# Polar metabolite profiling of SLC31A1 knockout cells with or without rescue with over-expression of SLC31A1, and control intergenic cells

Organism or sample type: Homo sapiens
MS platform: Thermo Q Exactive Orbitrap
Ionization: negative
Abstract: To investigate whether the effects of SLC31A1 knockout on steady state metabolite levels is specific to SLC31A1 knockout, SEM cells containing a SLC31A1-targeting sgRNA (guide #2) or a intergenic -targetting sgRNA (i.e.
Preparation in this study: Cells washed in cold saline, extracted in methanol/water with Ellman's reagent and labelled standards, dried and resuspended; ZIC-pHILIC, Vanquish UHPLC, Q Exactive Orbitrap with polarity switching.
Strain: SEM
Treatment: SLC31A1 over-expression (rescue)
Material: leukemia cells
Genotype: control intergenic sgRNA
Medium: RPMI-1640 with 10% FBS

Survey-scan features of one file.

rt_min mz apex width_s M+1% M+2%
4.36 232.986 5.4e6 12 - -
4.36 217.987 4.8e6 37 - -
4.36 139.985 4.5e6 30 - -
4.38 350.976 2.2e8 106 16 -
4.38 169.992 1.6e8 110 - -
4.38 139.989 2.8e7 17 - -
4.38 257.996 2.2e7 103 - -
4.38 153.993 1.5e7 10 - -
4.38 106.996 9.3e6 37 - -
4.41 140.982 1.9e7 106 - -
4.41 198.990 1.2e7 110 - -
4.41 309.985 1.0e7 89 - -
4.41 232.993 5.2e6 3 - -
4.41 305.970 4.7e6 72 - -
4.43 231.982 3.3e7 95 - -
4.43 230.981 8.6e6 29 - -
4.46 122.991 7.0e7 13 - -
4.46 260.987 2.2e7 89 - -
4.46 257.869 3.9e6 3 - -
4.49 155.993 3.5e7 108 - -
4.49 352.971 2.2e7 105 - -
4.49 227.005 1.9e7 102 - -
4.49 153.993 1.5e7 8 - -
4.49 228.979 5.3e6 5 - -
4.49 162.002 4.8e6 49 - -
4.51 257.993 1.5e7 76 - -
4.51 199.983 8.2e6 102 - -
4.54 229.987 3.4e8 104 - -
4.54 259.977 2.7e8 105 - -
4.54 154.985 1.4e7 110 - -
4.54 205.986 9.6e6 105 - -
4.54 244.973 8.9e6 27 - -
4.54 394.924 5.3e6 6 - -
4.54 257.960 4.9e6 15 - -
4.54 201.002 4.0e6 14 - -
4.57 153.997 7.0e8 108 - -
4.57 138.986 4.1e8 105 6 -
4.57 138.020 3.0e7 113 - -
4.57 199.010 1.7e7 103 - -
4.57 172.023 1.3e7 94 - -
4.57 151.981 9.4e6 51 - -
4.57 258.000 9.0e6 38 - -
4.57 204.979 8.9e6 17 - -
4.57 106.996 8.2e6 8 - -
4.57 277.975 7.1e6 68 - -
4.57 306.971 4.6e6 13 - -
4.57 111.994 4.2e6 10 - -
4.59 87.885 1.9e7 35 - -
4.59 175.010 4.8e6 57 - -
4.62 122.991 7.1e7 67 - -
4.62 245.981 4.0e6 16 - -
4.65 257.982 3.0e9 105 - -
4.65 306.986 7.4e8 106 - -
4.65 275.979 6.1e7 104 - -
4.65 273.977 5.9e7 105 - -
4.65 260.993 5.6e7 102 - -
4.65 230.990 4.4e7 102 - -
4.65 231.990 2.8e7 105 - -
4.65 153.993 1.2e7 8 - -
4.65 212.984 4.1e6 46 - -
4.67 197.480 4.1e6 14 - -
4.70 395.176 4.5e6 22 - -
4.73 139.989 2.5e7 6 - -
4.73 306.967 7.9e6 43 - -
4.73 171.015 6.3e6 76 - -
4.73 258.093 4.2e6 10 - -
4.75 110.991 4.4e7 14 - -
4.75 200.018 2.7e7 105 - -
4.75 203.995 8.4e6 94 - -
4.75 216.979 6.9e6 97 - -
4.75 154.996 6.2e6 37 - -
4.78 308.981 6.7e7 105 - -
4.78 155.000 5.2e7 105 - -
4.78 213.992 1.9e7 105 - -
4.81 197.987 1.4e8 110 - -
4.81 303.975 5.2e7 105 - -
4.81 153.993 9.4e6 13 - -
4.81 257.963 9.1e6 8 - -
4.81 177.979 4.6e6 6 - -
4.81 307.004 4.4e6 105 - -
4.82 260.981 3.3e7 104 - -
4.83 274.980 9.8e6 69 - -
4.83 217.987 4.4e6 16 - -
4.86 301.011 8.8e6 75 - -
4.86 304.978 7.6e6 76 - -
4.89 106.996 8.7e6 32 - -
4.89 215.995 7.0e6 56 - -
4.91 196.979 2.8e7 106 - -
4.94 87.885 2.7e7 17 - -
4.94 394.931 1.2e7 68 - -
4.94 791.014 6.0e6 6 - -
4.94 154.003 5.3e6 10 - -
4.94 257.960 4.0e6 8 - -
4.96 394.923 7.0e6 15 - -
4.96 813.923 4.5e6 10 - -
4.98 262.989 6.2e6 97 - -
4.99 261.973 7.1e6 43 - -
5.02 308.991 1.0e7 101 - -
5.02 395.170 4.3e6 6 - -
5.04 398.968 9.9e6 52 - -
